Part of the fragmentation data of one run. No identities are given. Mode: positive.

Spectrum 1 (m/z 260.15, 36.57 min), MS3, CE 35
86.137 2
129.843 7
147.003 100
225.167 5
242.130 12
243.145 71

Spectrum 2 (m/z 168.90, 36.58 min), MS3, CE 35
69.856 5
90.014 2
140.977 100

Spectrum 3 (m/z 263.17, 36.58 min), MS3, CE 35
116.148 22
120.125 9
166.221 87
217.228 100
244.965 39

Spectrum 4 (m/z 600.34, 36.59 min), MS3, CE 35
288.199 5
292.254 5
309.150 11
419.462 4
486.433 3
495.507 3
515.488 4
525.915 5
526.681 9
534.930 15
543.423 71
545.275 4
553.175 6
574.335 5
574.998 7
582.732 45
583.425 23
591.575 100

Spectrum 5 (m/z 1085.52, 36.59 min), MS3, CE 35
515.404 7
609.315 3
626.628 3
644.396 24
758.480 46
855.753 3
856.679 14
873.552 100
894.117 3
920.437 4
925.568 3
954.713 4
972.763 8
988.719 5
1023.798 3
1050.629 5
1067.564 49
1068.682 12

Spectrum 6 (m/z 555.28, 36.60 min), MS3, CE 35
185.064 7
240.162 7
243.151 24
253.108 10
298.137 22
313.300 8
371.255 77
399.141 11
408.325 8
409.289 34
424.205 21
427.144 100
442.230 27
510.286 7
520.424 9
527.365 37
537.318 60
538.367 50

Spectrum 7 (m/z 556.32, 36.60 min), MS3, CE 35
243.105 26
298.203 21
371.270 83
372.173 51
399.295 16
408.485 14
409.394 21
410.327 14
424.158 16
427.231 94
428.304 58
442.257 16
443.315 16
527.394 25
528.424 30
537.370 43
538.344 100
539.406 26

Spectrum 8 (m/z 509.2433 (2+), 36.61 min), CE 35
214.142 3
284.120 22
301.091 26
302.196 2
359.272 10
492.215 9
492.889 2
500.849 17
717.440 100
718.494 19
755.384 2
842.315 3

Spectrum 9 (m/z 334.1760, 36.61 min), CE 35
115.996 13
120.048 7
141.012 23
166.069 32
168.927 100
219.005 15
263.152 86
316.058 18
317.222 3
324.223 2

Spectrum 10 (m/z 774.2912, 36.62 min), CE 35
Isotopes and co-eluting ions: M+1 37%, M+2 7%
429.259 9
446.145 17
447.149 12
458.143 10
464.214 26
512.323 6
530.220 11
540.411 13
557.472 16
558.332 50
575.254 76
576.291 44
593.331 100
721.363 6
738.324 9
739.307 12
756.303 29
757.436 20

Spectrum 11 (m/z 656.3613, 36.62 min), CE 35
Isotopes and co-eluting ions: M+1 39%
228.032 7
245.098 39
299.052 44
367.329 6
384.261 27
394.269 7
395.181 6
412.231 100
509.489 2
638.163 7
639.296 3

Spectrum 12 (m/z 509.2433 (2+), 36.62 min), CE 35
214.110 3
284.120 24
285.122 3
301.078 25
302.152 4
359.225 5
492.523 8
500.786 21
501.468 5
717.424 100
718.436 35
719.510 3
842.431 2

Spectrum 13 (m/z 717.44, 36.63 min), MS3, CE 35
225.212 4
243.133 5
263.178 6
295.147 6
323.330 6
327.043 15
391.369 5
420.375 23
437.260 8
438.387 14
455.399 100
505.389 36
534.427 4
602.285 7
620.465 5
682.362 8
699.348 51
700.512 22

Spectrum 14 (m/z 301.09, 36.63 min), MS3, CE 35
158.873 5
214.183 4
273.057 3
283.355 4
284.069 100

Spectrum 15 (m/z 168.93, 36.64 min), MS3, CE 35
70.013 2
141.041 100

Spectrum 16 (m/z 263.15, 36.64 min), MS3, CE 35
119.792 13
166.092 82
217.122 100
244.988 15

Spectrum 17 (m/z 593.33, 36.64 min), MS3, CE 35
262.142 3
277.155 6
299.352 3
317.295 5
364.392 3
377.143 6
428.060 2
446.049 4
530.266 5
540.021 8
547.345 6
557.172 3
558.211 32
575.256 100
576.286 38

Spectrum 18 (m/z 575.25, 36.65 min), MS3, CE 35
299.122 4
314.248 4
332.211 4
383.119 2
391.301 3
410.237 17
428.201 21
442.519 4
446.319 4
461.250 3
512.354 8
529.274 3
530.291 11
539.118 4
540.300 34
547.239 10
557.210 50
558.209 100

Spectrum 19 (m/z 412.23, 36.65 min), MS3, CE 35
156.974 3
184.938 5
186.086 4
228.169 4
253.083 3
270.769 4
281.167 2
299.108 100
327.162 3
341.175 3
367.240 5
384.307 62
394.158 11
395.272 17

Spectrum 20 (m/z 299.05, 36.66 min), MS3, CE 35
186.208 7
211.983 3
227.984 76
236.141 3
240.158 2
254.195 9
264.227 5
270.950 4
281.183 55
282.156 100

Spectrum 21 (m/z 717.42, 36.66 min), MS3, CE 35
226.155 5
243.214 4
263.210 6
323.301 8
327.095 13
340.139 4
391.353 4
419.254 4
420.325 22
437.165 8
438.298 12
455.363 100
505.368 42
602.345 5
620.507 5
682.551 4
699.431 51
700.453 18

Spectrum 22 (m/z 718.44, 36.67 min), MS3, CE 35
323.191 7
327.102 8
340.551 6
420.259 24
421.289 11
437.402 9
438.434 12
439.351 12
455.317 100
456.375 76
505.328 18
506.338 43
535.373 7
553.330 6
603.327 7
699.525 29
700.399 62
701.552 21

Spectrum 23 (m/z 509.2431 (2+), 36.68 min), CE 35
214.163 2
284.094 26
301.080 25
302.199 3
359.265 9
492.379 10
500.863 13
717.464 100
718.447 23
755.376 2
842.317 4

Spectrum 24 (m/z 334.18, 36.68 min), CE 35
116.000 17
119.979 10
141.043 22
166.082 31
168.954 100
219.061 26
263.158 85
316.161 18

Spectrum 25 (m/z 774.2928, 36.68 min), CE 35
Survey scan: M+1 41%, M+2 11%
317.133 7
401.228 7
429.320 9
446.231 12
447.269 14
458.218 8
464.211 29
530.245 10
540.315 11
557.233 11
558.239 57
575.253 80
576.263 41
593.315 100
738.292 11
739.357 14
756.250 21
757.346 25

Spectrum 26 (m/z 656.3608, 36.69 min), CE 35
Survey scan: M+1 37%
228.143 6
245.112 39
299.135 36
358.189 4
367.335 7
384.282 27
394.312 4
395.241 6
412.126 100
509.385 3
638.423 5

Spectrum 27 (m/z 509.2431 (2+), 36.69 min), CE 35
214.155 3
284.132 22
285.139 4
301.091 26
302.196 3
359.384 7
492.218 7
492.864 4
500.756 17
501.378 4
620.292 2
717.433 100
718.424 31
719.432 3
842.411 2

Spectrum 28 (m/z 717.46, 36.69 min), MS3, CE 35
226.108 4
309.095 4
323.245 8
327.234 20
340.152 6
391.284 5
419.608 8
420.300 28
437.294 15
438.339 15
455.291 100
505.444 47
534.479 6
552.429 7
620.435 6
682.422 9
699.475 56
700.402 27

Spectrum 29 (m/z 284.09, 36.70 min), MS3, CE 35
142.073 6
144.193 10
159.987 7
170.109 100
186.277 3
187.131 20
225.233 2
239.022 23
242.151 25
256.252 6
266.002 6
267.109 7

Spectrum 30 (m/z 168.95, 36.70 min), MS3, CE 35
69.995 3
141.027 100

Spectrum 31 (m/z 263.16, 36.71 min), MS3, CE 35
120.175 11
165.994 100
179.247 9
216.959 16
245.199 24

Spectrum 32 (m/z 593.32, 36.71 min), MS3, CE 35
277.204 3
317.125 10
364.258 5
377.243 4
391.227 3
446.061 4
471.019 2
512.302 3
529.237 3
530.235 4
540.385 6
548.105 3
557.313 7
558.336 35
575.217 100
576.331 55

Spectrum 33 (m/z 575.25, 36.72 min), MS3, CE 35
230.034 7
277.277 3
298.994 3
328.402 3
360.308 3
377.266 4
400.099 7
410.272 11
428.221 21
447.301 3
512.096 7
529.530 9
530.329 13
539.434 8
540.348 33
547.245 6
557.273 47
558.326 100

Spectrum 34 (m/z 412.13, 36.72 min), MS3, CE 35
184.968 3
228.082 5
271.028 4
298.639 21
299.246 100
327.144 3
341.347 4
367.256 10
384.194 73
394.165 6
395.191 25

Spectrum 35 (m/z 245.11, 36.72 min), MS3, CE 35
70.123 12
147.951 100
198.988 13
227.157 82

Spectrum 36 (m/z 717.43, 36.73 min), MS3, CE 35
226.140 5
243.152 6
310.169 5
323.327 9
327.287 15
419.386 6
420.351 25
437.312 13
438.358 10
455.388 100
505.416 27
534.499 6
552.536 5
602.347 4
620.529 5
682.332 5
699.433 52
700.419 15

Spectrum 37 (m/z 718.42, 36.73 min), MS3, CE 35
263.149 9
296.138 10
323.270 13
327.155 22
340.333 9
368.143 9
420.333 45
421.200 20
437.459 16
438.435 23
439.437 28
455.280 100
456.351 80
505.296 33
506.353 47
699.565 19
700.424 92
701.488 58

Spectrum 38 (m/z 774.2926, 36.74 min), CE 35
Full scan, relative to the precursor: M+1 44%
419.227 7
429.244 8
446.225 18
447.299 13
464.231 27
512.156 7
530.297 7
540.310 13
557.238 11
558.298 54
575.256 78
576.240 41
593.256 100
721.439 8
738.326 12
739.415 14
756.441 26
757.326 25

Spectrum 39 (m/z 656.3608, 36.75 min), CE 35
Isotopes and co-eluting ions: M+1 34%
228.118 5
245.116 39
299.132 36
358.309 2
367.252 4
384.250 25
394.320 5
395.286 5
412.157 100
509.324 2
602.402 2
638.446 5

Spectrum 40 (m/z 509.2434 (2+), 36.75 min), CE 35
214.119 3
284.068 26
285.123 5
301.059 30
302.227 3
359.293 7
491.654 2
492.492 11
500.939 27
717.435 100
718.428 36
719.527 3
755.270 3
842.401 3

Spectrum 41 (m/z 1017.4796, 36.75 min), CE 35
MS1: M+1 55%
327.255 3
420.316 5
437.153 3
438.250 3
455.391 41
505.313 16
610.340 5
699.434 9
700.448 6
717.432 100
721.392 5
737.494 2
738.466 11
755.419 13
982.523 3
998.969 2
999.580 13
1000.561 21

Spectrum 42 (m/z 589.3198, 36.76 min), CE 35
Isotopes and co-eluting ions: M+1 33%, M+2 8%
228.014 5
313.119 7
339.171 3
341.170 21
357.111 3
362.311 3
424.233 3
442.298 6
452.345 7
470.247 64
553.383 5
571.312 100

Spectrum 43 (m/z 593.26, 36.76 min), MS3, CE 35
299.244 3
317.129 6
364.303 10
400.130 4
428.150 5
433.367 2
446.355 3
464.221 4
478.250 3
530.420 6
540.169 5
546.872 3
548.164 4
557.302 9
558.333 40
565.268 3
575.243 100
576.302 56

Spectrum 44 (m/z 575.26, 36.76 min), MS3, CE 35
230.166 4
299.287 6
383.111 2
392.271 5
410.154 18
411.242 3
428.288 18
446.092 5
494.363 2
512.295 14
522.286 4
529.209 3
530.267 13
539.394 7
540.367 24
547.318 11
557.312 73
558.333 100

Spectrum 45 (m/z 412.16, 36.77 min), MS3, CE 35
185.027 3
186.143 3
228.145 5
270.926 5
281.109 2
299.041 100
367.176 10
384.301 69
394.524 12
395.294 21

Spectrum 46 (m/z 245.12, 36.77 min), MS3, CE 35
69.884 3
101.880 8
147.981 100
198.848 28
226.623 14
227.234 59

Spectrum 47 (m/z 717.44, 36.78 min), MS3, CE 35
243.156 6
295.193 4
323.254 8
327.241 16
340.213 5
351.287 5
391.336 6
419.500 7
420.369 23
437.250 14
438.395 13
455.311 100
505.425 34
552.411 6
602.487 5
620.330 4
699.444 49
700.575 16

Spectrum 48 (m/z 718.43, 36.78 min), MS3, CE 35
294.987 8
296.203 11
309.968 9
327.233 12
341.314 8
369.321 10
419.983 16
421.213 41
437.286 9
438.311 29
439.391 12
455.387 100
456.380 72
505.346 26
506.386 13
699.368 17
700.361 57
701.416 50

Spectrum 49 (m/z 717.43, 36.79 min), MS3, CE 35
226.268 4
243.008 4
294.439 4
312.162 5
322.961 6
327.310 4
340.325 7
391.443 7
401.410 5
420.180 12
437.448 5
438.328 20
455.382 100
505.281 22
552.412 7
584.292 6
699.504 53
700.469 16

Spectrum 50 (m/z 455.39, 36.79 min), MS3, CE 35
183.901 5
209.269 4
243.108 10
309.051 3
312.262 2
322.319 5
323.001 3
327.214 78
351.263 3
358.224 6
369.122 9
420.156 100
437.217 70
438.301 67

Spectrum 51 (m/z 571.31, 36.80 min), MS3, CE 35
212.336 6
213.091 30
228.040 50
231.149 14
296.006 5
313.100 55
326.187 6
341.177 100
344.241 53
357.366 10
424.239 3
440.227 5
442.076 4
442.676 4
452.293 11
457.296 10
470.284 9
553.396 52

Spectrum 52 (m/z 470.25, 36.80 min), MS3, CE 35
228.008 3
243.027 3
300.227 10
311.112 14
313.091 5
339.127 50
341.225 10
356.519 5
357.245 29
395.231 25
407.108 6
424.168 45
425.237 16
442.196 59
452.193 100

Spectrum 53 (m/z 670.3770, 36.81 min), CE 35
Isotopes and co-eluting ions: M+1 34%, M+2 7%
371.196 5
427.164 8
486.231 2
527.432 4
537.256 4
538.299 4
555.275 100
653.304 4

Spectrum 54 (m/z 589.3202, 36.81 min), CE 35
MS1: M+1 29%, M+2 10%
228.160 4
243.078 2
313.106 8
339.190 3
341.156 22
357.128 2
362.166 5
395.193 2
424.225 4
425.314 2
442.349 11
452.215 10
470.317 73
553.461 3
571.318 100
579.714 2

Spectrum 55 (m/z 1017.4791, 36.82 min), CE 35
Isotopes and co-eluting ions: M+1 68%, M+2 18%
327.221 4
420.353 6
437.297 5
438.336 7
455.358 48
505.398 11
593.378 4
610.385 8
627.378 6
699.415 6
700.439 9
717.439 100
721.405 8
738.388 14
755.405 14
982.741 4
999.518 16
1000.543 24

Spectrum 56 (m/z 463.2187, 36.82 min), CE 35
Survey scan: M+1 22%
140.968 2
165.964 2
169.022 15
227.043 4
231.165 10
259.089 6
263.181 4
277.156 100
280.157 6
295.073 15
298.229 61
316.112 2
392.206 41
402.255 3
417.213 7
444.463 7
445.267 27
446.397 2

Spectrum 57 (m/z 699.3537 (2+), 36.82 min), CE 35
313.191 4
420.350 6
535.023 5
543.507 25
591.793 10
600.506 100
634.009 13
680.626 5
681.570 10
682.447 6
758.504 4
873.512 6
1085.554 51
1086.641 24
1110.382 4
1199.652 10
1200.756 9
1309.700 4

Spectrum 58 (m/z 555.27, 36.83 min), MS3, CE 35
185.055 9
243.137 20
253.087 8
298.155 22
313.162 7
364.105 7
371.248 71
396.069 7
399.185 11
408.474 6
409.292 23
424.140 21
427.276 100
442.300 23
520.261 13
527.378 30
537.301 41
538.356 47

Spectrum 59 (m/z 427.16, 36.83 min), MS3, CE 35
173.134 4
183.146 10
185.017 3
201.278 7
226.982 4
243.069 42
253.181 9
267.997 5
295.956 8
298.348 26
314.244 52
364.171 13
381.027 14
382.222 13
384.186 15
399.262 100
409.111 29

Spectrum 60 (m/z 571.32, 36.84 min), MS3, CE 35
213.108 26
227.966 45
231.185 7
296.236 13
313.194 98
323.306 6
326.169 12
341.190 100
344.253 76
357.260 5
440.258 12
452.378 16
457.442 7
470.327 10
536.399 7
543.261 6
553.229 87
554.363 9

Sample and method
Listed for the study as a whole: food metagenome, blank sample
Instrument: LTQ-FT (Thermo Fisher Scientific)
Sample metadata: food: Natto; organism: food metagenome
Dataset: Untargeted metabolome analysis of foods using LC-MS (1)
